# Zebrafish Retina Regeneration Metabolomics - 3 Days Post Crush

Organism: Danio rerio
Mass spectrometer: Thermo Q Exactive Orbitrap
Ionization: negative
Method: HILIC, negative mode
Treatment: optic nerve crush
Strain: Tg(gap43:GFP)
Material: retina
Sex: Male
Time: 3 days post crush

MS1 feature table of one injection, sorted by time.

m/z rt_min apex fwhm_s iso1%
178.963 7.55 2.0e5 4 -
198.927 7.55 1.6e5 4 -
276.852 7.55 1.5e5 6 -
334.871 7.55 1.1e5 6 -
353.900 7.55 1.0e5 4 -
195.927 7.57 1.7e6 5 -
136.107 7.57 1.3e6 8 -
176.916 7.57 1.2e6 5 -
259.840 7.57 6.9e5 4 -
97.958 7.57 5.1e5 5 -
272.915 7.57 4.7e5 7 -
197.885 7.57 4.2e5 6 -
259.014 7.57 2.4e5 7 -
301.024 7.57 1.9e5 5 -
198.881 7.57 1.8e5 4 -
175.936 7.57 1.7e5 5 -
198.884 7.57 1.2e5 4 -
254.904 7.58 1.1e6 7 -
304.983 7.58 8.7e5 7 -
306.998 7.58 3.9e5 7 -
252.915 7.58 1.6e5 6 -
236.893 7.58 1.6e5 7 -
252.943 7.58 1.3e5 6 -
270.926 7.58 1.1e5 9 -
565.049 7.60 1.8e6 6 15
387.001 7.60 1.3e6 7 7
406.067 7.60 1.2e6 7 13
268.974 7.60 3.3e5 10 -
418.031 7.60 3.1e5 8 -
217.083 7.60 2.6e5 5 -
247.094 7.62 1.2e5 7 -
259.029 7.62 1.0e5 13 -
358.949 7.64 1.9e6 20 8
445.054 7.64 1.8e6 5 12
454.977 7.64 6.7e5 13 9
388.959 7.64 5.2e5 10 -
179.884 7.64 1.6e5 19 -
456.926 7.64 1.6e5 10 -
326.990 7.64 1.3e5 9 -
196.901 7.64 1.1e5 15 -
